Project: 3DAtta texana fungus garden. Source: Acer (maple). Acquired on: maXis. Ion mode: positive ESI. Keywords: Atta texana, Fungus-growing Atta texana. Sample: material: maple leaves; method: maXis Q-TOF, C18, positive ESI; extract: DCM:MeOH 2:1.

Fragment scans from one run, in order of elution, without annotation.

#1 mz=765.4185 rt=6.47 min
mz,intensity
107.0878,93
184.0719,354
193.1255,116
195.0017,88
209.1134,68
239.2383,86
267.1538,69
305.1393,65
313.2792,68
337.2646,96
338.2143,71
505.3907,540
506.3904,145
519.2921,90
520.2867,77
549.3558,79
575.5015,164
576.5140,106
577.5065,124
705.4033,107
706.4044,81
745.4110,186
746.4220,135
747.4177,112
761.4438,157
762.4387,159
763.4247,999
765.4294,275

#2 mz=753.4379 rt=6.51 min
mz,intensity
123.0797,60
137.0986,39
173.1451,63
184.0747,42
194.1262,38
215.1431,47
261.2180,49
267.1625,76
283.1466,58
285.1060,40
293.1361,51
313.2792,44
331.2191,39
335.2521,60
370.2373,41
465.2057,51
471.7362,43
493.2791,55
501.2307,154
502.2255,55
559.3665,44
577.5115,104
578.5156,67
749.4576,58
750.4273,69
751.3073,41
751.4396,76
753.4424,999

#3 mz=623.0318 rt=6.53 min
mz,intensity
287.9489,36
289.9445,50
331.9541,84
351.9596,74
373.9648,35
393.9700,190
413.9786,134
415.9719,99
455.9851,135
457.9817,43
475.9952,160
477.9874,291
478.9900,38
540.0062,812
541.0079,88
558.0174,291
623.0303,999

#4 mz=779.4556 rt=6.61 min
mz,intensity
184.0736,35
193.1209,9
261.2212,5
267.1602,16
268.1630,9
283.1499,51
284.1504,6
335.2571,23
336.2630,10
337.2661,7
501.2324,55
502.2366,9
519.2938,104
520.2959,38
521.2993,8
528.3749,9
617.3985,7
779.4559,999

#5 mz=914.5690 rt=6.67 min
mz,intensity
193.1223,59
267.1586,888
268.1610,146
309.1659,42
313.2735,999
314.2784,235
505.3880,674
506.3905,202
507.4030,46
523.4016,67

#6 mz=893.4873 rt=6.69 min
mz,intensity
133.1027,15
213.1272,18
229.1388,24
262.2247,23
263.2292,19
269.1679,22
270.1759,25
285.1701,17
313.2762,52
335.2610,41
336.2566,50
375.2572,17
530.3748,16
530.4060,22
531.3938,33
548.3947,23
559.0094,16
615.2614,52
616.2618,38
628.4511,22
646.4833,16
681.3302,31
721.3782,26
722.3626,30
889.5164,21
890.5060,36
891.4987,41
893.4841,999

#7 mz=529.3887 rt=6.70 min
mz,intensity
102.0913,216
105.0718,58
111.0853,53
121.1030,83
123.1186,239
128.1021,77
147.0442,55
147.1146,62
191.0689,60
195.1356,53
234.1481,60
255.2311,649
256.2313,107
298.1655,159
301.2587,57
312.2890,999
313.2925,374
314.2905,119
338.3077,80
365.2213,67
393.3148,56
397.2336,58
414.2809,53
415.2866,53
526.4186,107
527.4153,114
527.4616,82
529.3809,68

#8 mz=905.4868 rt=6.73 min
mz,intensity
161.1308,13
181.1247,13
207.1408,17
261.2212,12
281.1720,32
282.1805,22
313.2739,20
335.2583,31
336.2569,22
431.2564,43
461.2293,11
465.2193,13
538.2528,13
541.3859,12
542.3998,38
543.3915,21
565.2395,13
566.2504,14
625.2669,24
626.2612,12
627.2599,46
628.2613,12
681.3386,43
682.3372,28
743.4418,16
903.4976,52
903.5451,50
905.4868,999

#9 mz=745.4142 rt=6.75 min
mz,intensity
127.1471,15
135.1155,15
177.1303,16
193.1248,23
195.0035,43
211.1306,18
227.1267,29
239.2357,35
249.1104,62
261.2208,20
267.1564,18
278.2271,15
313.2762,14
335.2565,38
336.2545,18
467.1888,49
469.2042,18
505.3851,179
506.3921,61
519.2949,156
520.2957,26
573.4844,35
575.5017,56
576.4996,19
577.4152,39
577.5217,20
743.4531,111
745.4132,999

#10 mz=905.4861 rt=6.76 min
mz,intensity
107.0865,70
173.0874,59
181.1260,43
201.1330,61
229.1432,64
267.1613,95
281.1756,44
339.2930,131
447.2692,62
483.3574,43
521.2604,45
531.3937,90
532.4098,48
538.2587,51
541.4028,44
542.3997,58
549.4110,61
565.2514,59
625.2654,127
626.2744,100
629.2318,45
743.4252,45
885.5446,65
902.4956,50
903.4420,61
903.5086,341
903.5696,165
905.4925,999

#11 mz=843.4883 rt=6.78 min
mz,intensity
107.0867,15
109.0366,17
109.1022,24
119.0849,22
171.1189,18
253.1462,16
291.1974,31
293.0363,17
313.2722,28
332.1976,17
349.2316,16
358.3637,27
367.2439,15
424.2293,15
429.2059,16
431.2336,19
487.2868,21
533.2682,20
535.2858,63
539.2122,18
549.2637,82
551.2668,16
617.5234,28
746.4212,26
840.6119,21
841.4630,87
841.5222,26
843.4857,999

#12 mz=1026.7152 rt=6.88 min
mz,intensity
283.2603,47
340.3215,201
341.3236,70
376.2476,91
487.3017,48
540.4243,999
541.4276,425
542.4304,83
545.3948,42
569.2533,51
1023.5649,72

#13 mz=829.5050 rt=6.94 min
mz,intensity
99.0822,18
121.1031,27
145.0995,29
149.1296,24
184.0719,35
205.0867,18
219.1678,18
229.1419,27
239.2384,43
261.2265,21
271.1755,19
293.0577,23
313.2728,43
335.2564,23
337.2823,19
341.2743,19
362.1804,21
374.2221,26
479.3418,19
509.2916,20
535.2794,122
536.2914,61
573.4880,394
574.4995,51
610.4269,19
610.4731,21
827.4891,52
829.5037,999

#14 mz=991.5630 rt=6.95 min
mz,intensity
111.0798,15
159.1176,18
189.1629,15
257.1822,26
269.1769,19
275.2041,15
281.1690,16
299.1476,21
335.2593,110
336.2603,58
349.2388,28
350.2419,14
513.3561,16
529.3918,41
530.3948,49
609.4507,17
628.4643,14
639.4022,18
676.2638,13
681.3494,41
682.3466,15
713.3315,17
987.5331,34
987.5923,17
988.5604,29
988.6181,17
989.5555,45
991.5605,999

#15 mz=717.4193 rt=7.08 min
mz,intensity
135.1135,85
140.0664,101
185.0425,62
231.1374,121
240.1754,96
258.1885,61
268.1711,55
282.2773,127
286.1816,159
304.1899,68
304.2637,59
305.1932,60
305.2673,78
335.1851,50
349.2007,70
365.2031,70
439.1971,163
440.1964,67
519.2938,55
573.4908,89
574.4965,78
660.3765,101
683.2697,163
684.2688,62
714.4388,53
715.3091,60
715.4269,119
717.4153,999

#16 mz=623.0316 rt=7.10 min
mz,intensity
287.9483,45
289.9425,50
290.9266,42
291.9437,40
331.9533,137
351.9624,78
353.9533,42
393.9703,172
413.9781,130
415.9710,106
455.9863,162
457.9844,44
475.9946,254
477.9888,355
478.9885,53
540.0057,971
541.0095,101
558.0160,322
623.0326,999

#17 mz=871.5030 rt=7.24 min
mz,intensity
121.1021,25
145.1054,19
149.1372,20
159.1207,27
177.1248,17
216.1264,20
269.1751,68
270.1799,65
313.2769,65
315.2876,22
335.2596,19
351.0816,21
410.3144,17
413.2274,17
507.4203,22
508.4084,58
509.4161,35
553.9950,19
555.0112,26
591.2562,20
594.2875,17
615.2557,97
616.2635,30
659.3644,21
709.4568,30
710.4401,22
869.4962,17
871.5031,999

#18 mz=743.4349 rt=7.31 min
mz,intensity
95.0891,12
119.0840,15
161.1307,12
165.1176,10
171.1151,13
189.1277,15
195.0015,11
243.0874,12
247.1270,14
281.1690,12
282.1760,12
306.2803,13
313.2700,27
335.2545,46
336.2588,19
337.2677,25
465.2072,140
466.2073,35
519.2902,105
520.3033,21
521.2967,12
542.3904,25
551.5031,18
571.4803,15
573.4825,20
575.5072,22
599.5043,20
743.4333,999

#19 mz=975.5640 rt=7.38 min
mz,intensity
201.1656,24
241.1893,28
260.2081,28
267.1584,20
333.2408,26
334.2499,23
335.2527,21
336.2647,36
339.2886,18
347.0918,25
349.2325,21
468.4518,21
469.3281,19
469.4499,23
481.3675,22
499.3891,18
519.3805,20
611.4648,31
612.4689,51
613.4696,32
681.3436,27
695.4729,22
697.3455,57
698.3414,18
971.5695,48
972.5648,93
973.5566,43
975.5671,999

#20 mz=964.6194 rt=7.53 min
mz,intensity
135.1163,40
177.1296,46
227.1261,42
239.2358,61
255.1603,121
257.1897,41
269.1732,391
270.1756,53
275.1972,229
313.2726,999
314.2780,217
315.2769,42
349.2360,312
350.2425,56
367.2464,50
467.3712,45
493.3870,190
494.3955,43
501.3539,46
507.4021,739
508.4055,300
509.4124,54
587.4657,273
588.4738,77
605.4772,100
606.4785,61
609.4482,44
713.3329,41

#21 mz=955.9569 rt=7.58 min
mz,intensity
581.2432,252
582.2460,84
637.3054,999
638.3066,369
639.3094,73

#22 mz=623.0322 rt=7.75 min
mz,intensity
274.9311,46
289.9471,64
329.9598,60
331.9531,98
333.9518,48
349.9585,46
351.9591,57
352.9503,47
373.9614,53
393.9702,222
395.9605,43
413.9761,142
415.9743,170
455.9869,203
457.9796,48
475.9930,203
477.9881,325
478.9847,59
533.2524,45
540.0060,837
541.0041,121
558.0181,321
561.2486,550
562.2509,246
563.2571,74
593.2693,53
621.2693,350
623.0322,999

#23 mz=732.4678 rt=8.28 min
mz,intensity
161.1312,74
169.1007,63
184.0745,262
191.1210,86
235.1653,64
236.1415,88
249.1097,121
251.1267,97
277.1872,88
277.2140,108
288.1603,73
306.1664,214
313.2701,79
324.1804,121
474.3762,135
475.3734,70
496.3719,88
498.3079,75
498.3797,64
500.2975,103
560.3129,140
589.4933,146
590.4749,79
672.4498,180
673.4279,73
673.4556,78
730.5031,81
732.4665,999

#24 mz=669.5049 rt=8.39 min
mz,intensity
119.0418,97
119.0870,96
121.0992,191
132.1054,179
149.1302,95
159.1117,110
234.1549,188
237.1284,104
254.1403,128
261.2245,140
283.2635,112
313.2636,154
335.2053,113
336.1500,101
341.0815,94
373.0990,98
391.1101,302
392.1105,134
505.3942,97
539.4020,108
540.0039,97
573.4846,566
574.4946,202
599.4225,281
621.4034,103
622.0327,999
623.0280,95
667.4348,94

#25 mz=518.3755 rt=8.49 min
mz,intensity
159.1182,42
249.0631,81
305.1309,464
361.1913,999
362.1944,247
417.2559,387
418.2554,156
473.3186,138
474.3230,42

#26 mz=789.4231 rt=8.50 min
mz,intensity
109.1033,20
121.0976,21
123.1194,16
131.0789,24
133.1044,16
149.1302,22
184.0719,136
185.0750,17
213.1230,21
261.2360,18
283.1165,16
313.2708,26
335.2608,33
368.3627,19
497.3097,30
573.4893,107
574.4840,26
575.5013,41
593.2830,29
603.4562,21
627.4913,32
729.4072,87
730.4008,46
731.4199,29
757.4016,87
758.3971,50
787.5116,19
789.4180,999

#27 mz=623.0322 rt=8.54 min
mz,intensity
135.0802,42
269.9336,37
278.1381,83
289.9429,83
309.9473,35
311.9495,47
331.9518,57
333.9471,48
351.9598,57
353.9586,36
393.9696,111
395.9651,36
413.9767,86
415.9743,105
455.9876,127
475.9944,126
477.9892,283
478.9824,38
510.3105,39
540.0044,810
541.0024,89
558.0158,228
621.3013,37
621.4512,36
623.0296,999

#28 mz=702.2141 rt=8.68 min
mz,intensity
167.0526,118
223.0630,463
225.0425,238
239.0936,86
268.9776,57
281.0506,145
285.0094,329
286.0126,65
287.0047,64
297.0821,96
299.0608,664
300.0599,167
301.0596,101
303.0188,101
341.0155,126
342.0185,54
355.0687,999
356.0701,271
357.0669,210
359.0291,664
360.0273,136
361.0267,87
371.0995,263
372.0980,65
373.0822,112
429.0884,230
430.0897,91
445.1186,66

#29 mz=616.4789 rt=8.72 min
mz,intensity
105.0703,191
131.0829,95
145.0981,115
147.1152,110
149.0598,281
151.1100,110
159.1190,105
177.0869,363
193.0450,468
193.1192,206
195.0630,161
205.1556,104
211.0585,456
213.0758,999
214.0779,148
214.1621,105
229.0708,95
264.2371,90
265.1772,180
269.1387,133
287.1491,117
309.2024,252
323.1830,93
337.2309,91
346.2248,101
441.3136,129
519.4017,108
616.4800,122

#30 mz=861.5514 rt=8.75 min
mz,intensity
149.0598,59
163.1117,81
219.1743,78
267.1231,62
415.1741,999
416.1784,220
471.2372,839
472.2409,263
473.2464,43
527.2999,841
528.3036,241
529.3057,63
563.2263,209
564.2277,58
581.2369,173
583.3652,52
619.2911,139
620.2961,60
637.3028,63
675.3552,142
676.3559,56
731.4157,139
732.4202,59
861.5484,51

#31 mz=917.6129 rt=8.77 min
mz,intensity
259.1682,146
415.1756,997
416.1803,285
471.2386,858
472.2401,233
527.2997,999
528.3033,234
551.2707,109
563.2244,266
564.2326,120
575.2330,78
581.2363,282
582.2546,80
583.3613,93
606.2449,470
607.2560,306
608.2585,106
619.2907,191
637.3078,159
638.3021,89
639.2795,185
640.2864,91
675.3508,168
676.3662,92
731.4122,182
732.4172,87
885.5569,407
886.5559,217

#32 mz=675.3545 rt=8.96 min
mz,intensity
123.1155,40
133.1021,37
149.1305,41
152.0887,40
237.1747,38
239.2363,50
261.2201,43
263.2382,62
309.1440,62
313.0795,70
421.2644,53
462.2506,47
487.2494,40
533.2534,41
534.2661,102
573.4934,37
574.4933,56
575.5060,146
577.5146,75
593.2725,51
594.2811,43
615.3314,680
616.3407,184
617.3355,50
617.3829,42
635.4560,38
673.4870,55
675.3525,999

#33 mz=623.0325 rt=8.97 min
mz,intensity
125.9938,55
248.9822,46
267.9435,59
289.9440,65
291.9409,64
331.9596,71
351.9647,65
353.9601,69
373.9594,38
393.9709,156
395.9621,45
413.9778,141
415.9679,123
455.9898,132
457.9846,51
475.9917,158
476.9883,39
477.9914,396
478.9883,55
540.0041,915
541.0031,85
558.0176,203
559.0128,52
623.0319,999

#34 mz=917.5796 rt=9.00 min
mz,intensity
259.1672,42
502.2261,41
531.2453,47
547.2362,71
551.2629,401
552.2679,242
553.2756,79
575.2270,147
576.2379,40
579.2510,107
580.2566,42
581.2911,42
606.2466,999
607.2514,942
608.2579,318
609.2590,58
638.2691,115
639.2774,475
640.2780,212
641.2905,44
830.5803,51
885.5566,634
886.5627,385
887.5660,75
888.5703,48
917.5790,555

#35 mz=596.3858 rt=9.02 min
mz,intensity
133.0989,53
223.1486,45
269.1758,45
283.1930,48
327.0801,118
383.1400,423
384.1436,67
439.2029,999
440.2051,151
441.2134,61
462.2455,50
495.2699,459
496.2720,143
533.2479,87
534.2531,43
534.2758,52
538.4433,56
551.3251,144
593.2770,229
594.2841,170

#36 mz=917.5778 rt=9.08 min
mz,intensity
547.2356,157
548.2372,87
551.2665,686
552.2686,295
553.2764,62
575.2239,139
576.2377,45
579.2589,43
606.2479,999
607.2535,943
608.2558,312
609.2617,106
638.2755,133
639.2786,532
640.2843,239
641.2879,71
830.5627,66
831.5712,63
885.5548,720
886.5564,398
887.5587,158
888.5579,52
914.5941,41
915.5927,42
917.5817,748

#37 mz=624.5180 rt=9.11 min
mz,intensity
540.0078,125
558.0195,41
622.0279,999

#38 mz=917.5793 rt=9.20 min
mz,intensity
313.2760,52
547.2342,57
551.2640,999
552.2711,400
553.2747,154
575.2238,78
606.2460,584
607.2536,375
608.2563,200
638.2747,154
639.2828,485
640.2858,142
641.2816,69
830.5708,79
831.5750,69
885.5541,392
886.5604,244
887.5579,76
915.6271,45
917.5793,748

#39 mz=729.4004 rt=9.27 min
mz,intensity
165.0900,75
182.0807,84
193.0845,215
200.0900,97
210.0794,85
221.0805,182
228.0876,218
237.0760,128
239.0922,713
240.0890,88
246.0969,69
246.1463,102
255.0889,77
257.1017,481
290.1374,92
336.1444,162
340.2088,166
413.3225,75
452.3416,91
512.3646,68
533.2551,444
534.2545,184
592.2670,510
593.2755,999
594.2792,390
666.5339,87
667.5374,97
729.4002,465

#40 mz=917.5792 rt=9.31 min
mz,intensity
551.2633,999
552.2696,539
553.2744,152
554.2769,47
579.2562,71
606.2498,157
607.2521,208
608.2550,82
638.2770,77
639.2816,598
640.2833,214
641.2819,53
830.5696,90
831.5709,48
885.5515,106
886.5530,70
917.5838,744

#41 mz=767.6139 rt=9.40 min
mz,intensity
150.0948,42
195.0019,225
216.1390,56
234.1495,47
244.1338,99
261.2248,54
262.1409,76
280.1544,87
288.1206,86
290.1413,186
306.1326,117
308.1479,999
309.1552,152
310.1528,55
313.2717,156
326.1631,110
335.2563,146
338.1288,50
382.2139,53
424.2681,52
438.2871,44
554.4085,77
573.4809,77
574.4872,46
575.5004,61
577.5161,89
666.5243,54
767.6111,232

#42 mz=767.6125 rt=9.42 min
mz,intensity
195.0003,177
216.1343,87
218.1499,40
244.1325,94
251.0943,47
262.1418,157
272.1258,46
280.1546,126
290.1396,184
291.1449,43
306.1301,70
308.1490,999
309.1497,234
313.2775,41
326.1589,161
327.1614,48
512.3564,42
576.5106,51
577.5193,43
767.6111,245

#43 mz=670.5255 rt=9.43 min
mz,intensity
121.1002,43
135.1137,126
137.0565,57
147.1145,85
149.0619,63
151.1102,54
163.1090,48
167.0675,74
174.1422,45
193.0477,213
211.0584,999
212.0612,95
213.0742,80
214.0812,92
229.0664,52
229.1936,60
231.1416,70
241.1230,67
261.2242,77
277.1794,96
313.2738,64
323.1812,48
325.2014,100
335.2585,46
337.2588,48
343.2120,54
573.4991,73
575.5029,127

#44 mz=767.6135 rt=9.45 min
mz,intensity
195.0034,226
244.1290,75
251.0896,172
262.1419,86
280.1547,90
288.1220,92
290.1346,115
306.1339,94
308.1479,999
309.1517,155
326.1580,174
420.2704,46
575.4985,52
577.5178,73
767.6130,166

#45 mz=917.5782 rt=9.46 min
mz,intensity
551.2636,999
552.2696,556
553.2739,136
607.2546,74
638.2726,44
639.2804,436
640.2827,188
641.2838,43
830.5652,92
831.5706,42
885.5513,42
917.5765,468

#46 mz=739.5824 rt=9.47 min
mz,intensity
216.1368,57
218.1553,60
234.1468,61
244.1341,79
262.1433,226
272.1305,42
280.1533,94
281.1521,45
290.1385,120
306.1351,61
308.1480,999
309.1521,139
326.1579,114
575.4406,51
737.4744,194

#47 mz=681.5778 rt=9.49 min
mz,intensity
162.1285,50
163.1152,72
190.0880,90
190.1206,148
192.1388,161
216.1005,61
218.1220,49
220.0954,104
236.1249,108
262.1075,712
263.1130,109
264.1211,999
265.1244,125
280.1166,471
281.1177,69
282.1321,364
283.1290,69
331.2604,42
392.2562,59
394.2676,43
480.3638,41

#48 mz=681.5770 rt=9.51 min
mz,intensity
190.1209,64
192.1418,95
218.1148,46
220.0968,68
236.1262,64
262.1053,248
263.1111,45
264.1223,999
265.1227,187
280.1188,108
281.1205,58
282.1343,298

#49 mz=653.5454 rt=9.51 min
mz,intensity
165.1267,42
190.1229,151
192.1377,243
218.1175,51
236.1271,102
262.1063,121
264.1219,999
265.1251,152
280.1170,58
282.1327,236

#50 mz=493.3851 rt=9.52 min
mz,intensity
111.0831,57
111.1165,51
119.0715,67
123.1102,63
133.9766,56
139.0768,210
153.0855,66
155.0679,59
159.1191,57
183.1030,45
191.1839,43
209.1580,103
223.1351,74
261.2171,79
265.2066,41
269.1354,318
270.1338,74
293.2403,61
319.2961,42
365.7736,44
381.2605,999
382.2607,615
405.3749,701
406.3715,103
447.0898,59
478.3682,47
490.3401,41
493.3851,786

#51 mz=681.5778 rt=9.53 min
mz,intensity
163.1107,50
190.1225,117
192.1382,260
236.1272,80
237.1266,43
262.1061,45
264.1230,999
265.1260,153
282.1340,389
283.1314,73
681.5766,60
